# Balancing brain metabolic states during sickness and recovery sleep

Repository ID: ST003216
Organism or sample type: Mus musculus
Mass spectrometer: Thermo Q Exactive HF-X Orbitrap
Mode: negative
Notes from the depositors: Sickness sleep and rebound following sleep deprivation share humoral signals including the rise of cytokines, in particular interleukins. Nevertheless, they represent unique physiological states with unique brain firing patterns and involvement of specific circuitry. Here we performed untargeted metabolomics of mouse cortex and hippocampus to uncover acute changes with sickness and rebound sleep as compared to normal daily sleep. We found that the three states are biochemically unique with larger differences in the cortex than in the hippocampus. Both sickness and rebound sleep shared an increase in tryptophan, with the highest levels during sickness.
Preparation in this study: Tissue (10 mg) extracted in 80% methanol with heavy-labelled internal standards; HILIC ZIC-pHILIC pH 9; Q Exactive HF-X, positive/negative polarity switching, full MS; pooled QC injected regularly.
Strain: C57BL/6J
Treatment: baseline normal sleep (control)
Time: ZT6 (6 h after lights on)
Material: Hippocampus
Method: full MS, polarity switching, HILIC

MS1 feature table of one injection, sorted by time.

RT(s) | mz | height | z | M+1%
175 | 173.0832 | 2.2e6 | - | -
175 | 149.0468 | 2.1e6 | - | -
175 | 144.0566 | 2.1e6 | - | -
175 | 158.0470 | 2.1e6 | - | -
175 | 116.0253 | 2.0e6 | - | -
175 | 108.0566 | 1.9e6 | - | -
175 | 108.0202 | 1.9e6 | - | -
175 | 161.0469 | 1.8e6 | - | -
175 | 174.0784 | 1.8e6 | - | -
175 | 146.0723 | 1.7e6 | - | -
175 | 95.0250 | 1.7e6 | - | -
175 | 96.0567 | 1.7e6 | - | -
175 | 177.0781 | 1.7e6 | - | -
175 | 138.0672 | 1.7e6 | - | -
175 | 225.0894 | 1.6e6 | - | -
175 | 162.0784 | 1.6e6 | - | -
175 | 162.0672 | 1.6e6 | - | -
175 | 184.0628 | 1.5e6 | - | -
175 | 134.0723 | 1.5e6 | - | -
175 | 173.0468 | 1.5e6 | - | -
175 | 200.0941 | 1.5e6 | - | -
175 | 189.0781 | 1.5e6 | - | -
175 | 161.0832 | 1.5e6 | - | -
175 | 202.0734 | 1.4e6 | - | -
175 | 187.0626 | 1.3e6 | - | -
175 | 160.0627 | 1.3e6 | - | -
175 | 93.0094 | 1.3e6 | - | -
175 | 135.0312 | 1.2e6 | - | -
175 | 146.0359 | 1.2e6 | - | -
175 | 120.0203 | 1.2e6 | - | -
175 | 188.0572 | 1.2e6 | - | -
175 | 159.0311 | 1.2e6 | - | -
175 | 190.0733 | 1.2e6 | - | -
175 | 214.0733 | 1.1e6 | - | -
175 | 160.0516 | 1.1e6 | - | -
175 | 147.0310 | 1.1e6 | - | -
175 | 117.0206 | 1.1e6 | - | -
175 | 212.0942 | 1.1e6 | - | -
175 | 150.0308 | 1.1e6 | - | -
175 | 185.0833 | 1.0e6 | - | -
175 | 199.0737 | 1.0e6 | - | -
175 | 208.0648 | 1.0e6 | - | -
175 | 216.0890 | 1.0e6 | - | -
175 | 227.1050 | 1.0e6 | - | -
175 | 223.0739 | 9.9e5 | - | -
175 | 211.0737 | 9.9e5 | - | -
175 | 188.0937 | 9.7e5 | - | -
175 | 239.1049 | 9.5e5 | - | -
175 | 94.0046 | 9.4e5 | - | -
175 | 143.0362 | 9.4e5 | - | -
175 | 187.0736 | 9.3e5 | - | -
175 | 210.0785 | 9.3e5 | - | -
175 | 183.0676 | 9.1e5 | - | -
175 | 200.0578 | 9.1e5 | - | -
175 | 126.0308 | 8.8e5 | - | -
175 | 204.0889 | 8.8e5 | - | -
175 | 119.0360 | 8.7e5 | - | -
175 | 156.0567 | 8.7e5 | - | -
175 | 158.0723 | 8.7e5 | - | -
175 | 151.0624 | 8.5e5 | - | -
175 | 119.0614 | 8.4e5 | - | -
175 | 138.0308 | 8.4e5 | - | -
175 | 119.0250 | 8.3e5 | - | -
175 | 252.1003 | 8.2e5 | - | -
175 | 196.0628 | 8.2e5 | - | -
175 | 164.0465 | 8.1e5 | - | -
175 | 146.0472 | 8.0e5 | - | -
175 | 201.0893 | 7.7e5 | - | -
175 | 152.0465 | 7.6e5 | - | -
175 | 142.0409 | 7.6e5 | - | -
175 | 478.2939 | 7.4e5 | 1 | 28
175 | 94.0410 | 7.1e5 | - | -
175 | 243.0998 | 7.0e5 | - | -
175 | 191.0575 | 6.9e5 | - | -
175 | 165.0781 | 6.8e5 | - | -
175 | 176.0577 | 6.6e5 | - | -
175 | 179.0574 | 6.5e5 | - | -
175 | 229.0842 | 6.5e5 | - | -
175 | 169.0520 | 6.5e5 | - | -
175 | 228.0890 | 6.5e5 | - | -
175 | 255.0999 | 6.4e5 | - | -
175 | 201.0778 | 6.3e5 | - | -
175 | 158.0359 | 6.3e5 | - | -
175 | 140.0464 | 6.2e5 | - | -
175 | 164.0577 | 6.1e5 | - | -
175 | 123.0199 | 6.1e5 | - | -
175 | 170.0472 | 5.9e5 | - | -
175 | 98.0247 | 5.8e5 | - | -
175 | 178.0621 | 5.6e5 | - | -
175 | 137.0468 | 5.5e5 | - | -
175 | 164.0828 | 5.5e5 | - | -
175 | 215.1049 | 5.1e5 | - | -
175 | 230.1046 | 5.1e5 | - | -
175 | 149.0831 | 5.0e5 | - | -
175 | 112.0152 | 4.9e5 | - | -
175 | 266.1160 | 4.8e5 | - | -
175 | 203.0938 | 4.7e5 | - | -
175 | 224.0941 | 4.7e5 | - | -
175 | 191.0938 | 4.6e5 | - | -
175 | 115.0301 | 4.6e5 | - | -
175 | 127.0512 | 4.5e5 | - | -
175 | 240.1003 | 4.5e5 | - | -
175 | 110.0246 | 4.4e5 | - | -
175 | 297.1528 | 4.4e5 | - | -
175 | 166.0619 | 4.2e5 | - | -
175 | 193.0730 | 4.2e5 | - | -
175 | 176.0941 | 4.1e5 | - | -
175 | 240.0889 | 4.0e5 | - | -
175 | 185.0459 | 4.0e5 | - | -
175 | 117.0457 | 3.9e5 | - | -
175 | 94.0298 | 3.9e5 | - | -
175 | 139.0512 | 3.7e5 | - | -
175 | 242.1045 | 3.5e5 | - | -
175 | 189.0894 | 3.4e5 | - | -
175 | 98.0359 | 3.4e5 | - | -
175 | 278.1153 | 3.3e5 | - | -
175 | 93.0457 | 3.2e5 | - | -
175 | 96.0090 | 3.2e5 | - | -
175 | 187.0983 | 3.2e5 | - | -
175 | 96.0203 | 3.1e5 | - | -
176 | 76.9880 | 2.2e6 | - | -
176 | 103.0400 | 1.2e6 | - | -
176 | 584.3574 | 1.2e6 | 1 | 29
176 | 99.0199 | 1.1e6 | - | -
176 | 69.0094 | 8.5e5 | - | -
176 | 437.2673 | 7.9e5 | - | -
176 | 241.9962 | 5.1e5 | - | -
176 | 158.0821 | 3.5e5 | - | -
176 | 461.2676 | 3.5e5 | - | -
176 | 112.9992 | 3.4e5 | - | -
176 | 463.2831 | 3.1e5 | - | -
177 | 143.0349 | 3.4e6 | - | -
177 | 435.2515 | 3.0e6 | 1 | 25
177 | 494.3253 | 1.7e6 | - | -
177 | 582.3417 | 1.5e6 | 1 | 30
177 | 469.1004 | 1.4e6 | - | -
177 | 129.0556 | 1.4e6 | - | -
177 | 452.2782 | 1.4e6 | 1 | 23
177 | 359.0302 | 1.1e6 | - | -
177 | 175.0718 | 9.6e5 | - | -
177 | 464.2780 | 8.4e5 | - | -
177 | 159.1026 | 8.1e5 | - | -
177 | 226.1086 | 8.0e5 | - | -
177 | 201.1244 | 7.6e5 | - | -
177 | 329.0196 | 7.2e5 | - | -
177 | 170.0822 | 6.8e5 | - | -
177 | 308.1632 | 6.1e5 | - | -
177 | 122.0722 | 5.6e5 | - | -
177 | 131.0349 | 5.3e5 | - | -
177 | 78.9590 | 5.3e5 | - | -
177 | 239.1400 | 4.8e5 | - | -
177 | 103.0036 | 4.7e5 | - | -
177 | 133.0869 | 4.5e5 | - | -
177 | 99.0451 | 4.3e5 | - | -
177 | 253.2173 | 4.2e5 | - | -
177 | 113.0243 | 3.5e5 | - | -
177 | 372.1792 | 3.5e5 | - | -
177 | 156.0302 | 3.4e5 | - | -
178 | 321.1553 | 4.0e6 | - | -
178 | 115.0399 | 3.9e6 | - | -
178 | 212.0023 | 3.7e6 | - | -
178 | 111.0087 | 2.3e6 | - | -
178 | 133.0505 | 1.8e6 | - | -
178 | 86.0248 | 1.7e6 | - | -
178 | 134.0471 | 1.6e6 | - | -
178 | 111.0199 | 1.5e6 | - | -
178 | 180.0335 | 1.3e6 | - | -
178 | 137.0355 | 1.3e6 | - | -
178 | 209.0018 | 1.1e6 | - | -
178 | 131.0712 | 1.1e6 | - | -
178 | 138.0559 | 1.1e6 | - | -
178 | 307.1399 | 9.4e5 | - | -
178 | 99.0087 | 9.2e5 | - | -
178 | 258.1458 | 8.1e5 | - | -
178 | 241.0836 | 7.8e5 | - | -
178 | 156.0665 | 7.4e5 | - | -
178 | 143.0713 | 7.3e5 | - | -
178 | 251.1041 | 7.1e5 | - | -
178 | 173.0931 | 6.3e5 | - | -
178 | 325.5773 | 5.6e5 | - | -
178 | 247.1186 | 5.4e5 | - | -
178 | 468.1041 | 4.8e5 | - | -
178 | 220.0648 | 4.6e5 | - | -
178 | 165.0555 | 3.7e5 | - | -
178 | 145.0869 | 3.3e5 | - | -
178 | 437.0744 | 3.1e5 | - | -
179 | 130.0508 | 2.3e6 | - | -
179 | 151.0511 | 1.3e6 | - | -
179 | 101.0243 | 9.2e5 | - | -
179 | 306.0765 | 4.5e5 | - | -
179 | 568.2682 | 3.9e5 | - | -
180 | 138.0195 | 3.4e6 | - | -
180 | 171.1390 | 1.6e6 | - | -
180 | 191.0196 | 1.3e6 | - | -
180 | 96.9695 | 1.3e6 | - | -
181 | 106.0410 | 4.4e6 | - | -
181 | 378.2414 | 1.6e6 | 1 | 19
181 | 432.1808 | 3.7e5 | - | -
184 | 170.9968 | 5.5e5 | - | -
185 | 157.1233 | 4.4e6 | - | -
